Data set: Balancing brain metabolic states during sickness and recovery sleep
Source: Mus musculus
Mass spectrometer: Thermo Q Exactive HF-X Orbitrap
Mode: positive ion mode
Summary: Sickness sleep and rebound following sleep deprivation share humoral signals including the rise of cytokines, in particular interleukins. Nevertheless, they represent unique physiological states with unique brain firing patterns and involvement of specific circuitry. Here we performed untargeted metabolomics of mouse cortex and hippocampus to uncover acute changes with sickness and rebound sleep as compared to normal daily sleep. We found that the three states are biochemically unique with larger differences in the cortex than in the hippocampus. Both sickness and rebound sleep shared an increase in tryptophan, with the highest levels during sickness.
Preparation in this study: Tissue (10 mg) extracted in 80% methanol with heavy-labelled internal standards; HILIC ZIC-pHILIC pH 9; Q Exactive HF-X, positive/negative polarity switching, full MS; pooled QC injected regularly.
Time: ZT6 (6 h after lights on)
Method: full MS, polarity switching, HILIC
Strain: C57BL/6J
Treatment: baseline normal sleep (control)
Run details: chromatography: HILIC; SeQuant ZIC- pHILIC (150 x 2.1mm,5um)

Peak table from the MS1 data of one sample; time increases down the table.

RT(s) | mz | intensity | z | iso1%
737 | 95.9966 | 3.0e5 | - | -
738 | 122.0811 | 2.8e6 | - | -
738 | 177.0065 | 1.2e5 | - | -
740 | 124.0869 | 2.2e6 | - | -
740 | 584.8183 | 1.3e5 | - | -
740 | 676.7108 | 1.3e5 | - | -
740 | 174.1125 | 1.2e5 | - | -
741 | 176.9668 | 1.4e6 | - | -
741 | 176.9905 | 9.8e5 | - | -
741 | 352.9226 | 6.5e5 | - | -
741 | 193.9926 | 5.8e5 | - | -
741 | 212.0894 | 5.4e5 | - | -
741 | 401.8787 | 3.4e5 | - | -
741 | 536.8157 | 2.1e5 | - | -
741 | 133.1011 | 1.3e5 | - | -
741 | 257.1493 | 1.2e5 | - | -
743 | 355.9088 | 3.4e5 | - | -
744 | 122.0811 | 2.5e6 | - | -
744 | 124.0869 | 1.9e6 | - | -
744 | 418.9050 | 2.4e5 | - | -
744 | 239.1486 | 1.1e5 | - | -
744 | 371.1005 | 1.1e5 | - | -
745 | 514.8468 | 1.3e5 | - | -
745 | 187.1328 | 1.1e5 | - | -
745 | 280.0343 | 1.1e5 | - | -
745 | 690.8100 | 1.1e5 | - | -
746 | 135.1015 | 2.7e6 | - | -
746 | 352.9234 | 6.6e5 | - | -
746 | 352.8792 | 3.6e5 | - | -
746 | 119.0855 | 3.1e5 | - | -
746 | 338.8828 | 1.2e5 | - | -
746 | 352.9114 | 1.2e5 | - | -
747 | 712.7796 | 1.8e5 | - | -
750 | 132.1018 | 2.3e6 | - | -
750 | 339.3445 | 1.3e5 | - | -
750 | 489.3971 | 1.1e5 | - | -
751 | 176.9894 | 8.7e5 | - | -
751 | 902.7952 | 1.5e5 | - | -
752 | 135.1015 | 2.6e6 | - | -
752 | 124.0869 | 2.2e6 | - | -
752 | 95.9966 | 3.3e5 | - | -
752 | 888.8120 | 1.3e5 | - | -
753 | 122.0811 | 3.0e6 | - | -
753 | 100.1120 | 2.1e5 | - | -
753 | 99.0552 | 1.5e5 | - | -
755 | 98.9841 | 1.8e6 | - | -
755 | 177.9745 | 1.5e6 | - | -
755 | 176.9515 | 1.0e6 | - | -
755 | 177.0137 | 1.3e5 | - | -
755 | 144.1100 | 1.1e5 | - | -
756 | 147.0804 | 1.1e5 | - | -
758 | 176.9668 | 1.2e6 | - | -
758 | 99.0804 | 1.4e5 | - | -
760 | 86.0964 | 1.9e5 | - | -
761 | 128.1069 | 2.3e6 | - | -
761 | 98.9841 | 1.6e6 | - | -
762 | 132.1018 | 2.8e6 | - | -
762 | 176.9584 | 2.2e5 | - | -
762 | 105.0699 | 1.3e5 | - | -
762 | 176.9921 | 1.3e5 | - | -
764 | 104.1069 | 1.9e5 | - | -
764 | 728.8234 | 1.1e5 | - | -
765 | 122.0811 | 2.7e6 | - | -
765 | 686.8519 | 1.2e5 | - | -
766 | 176.9824 | 1.4e5 | - | -
766 | 192.1383 | 1.2e5 | - | -
766 | 159.1572 | 1.2e5 | - | -
768 | 536.8843 | 6.8e5 | - | -
768 | 193.9930 | 3.8e5 | - | -
769 | 352.9228 | 5.3e5 | - | -
769 | 712.8481 | 2.8e5 | - | -
769 | 352.9515 | 2.3e5 | - | -
769 | 212.1030 | 2.0e5 | - | -
769 | 226.1073 | 1.3e5 | - | -
769 | 585.8160 | 1.1e5 | - | -
770 | 98.9841 | 1.6e6 | - | -
770 | 139.0753 | 1.8e5 | - | -
771 | 152.1281 | 1.6e6 | - | -
771 | 176.9758 | 1.2e6 | - | -
771 | 352.9477 | 5.6e5 | - | -
771 | 212.1010 | 5.2e5 | - | -
772 | 176.9900 | 9.8e5 | - | -
772 | 72.0808 | 4.9e5 | - | -
772 | 194.0061 | 1.4e5 | - | -
773 | 176.9675 | 9.2e5 | - | -
773 | 219.0010 | 2.7e5 | - | -
773 | 102.0549 | 1.2e5 | - | -
773 | 489.3973 | 1.2e5 | - | -
774 | 122.0811 | 2.8e6 | - | -
774 | 132.1019 | 2.5e6 | - | -
774 | 98.9841 | 1.8e6 | - | -
775 | 213.1008 | 1.3e5 | - | -
777 | 176.9537 | 6.0e5 | - | -
777 | 195.1227 | 3.2e5 | - | -
777 | 257.1494 | 1.5e5 | - | -
777 | 332.1854 | 1.1e5 | - | -
778 | 122.0812 | 2.9e6 | - | -
778 | 128.1070 | 2.5e6 | - | -
778 | 124.0869 | 2.1e6 | - | -
778 | 262.1435 | 1.2e5 | - | -
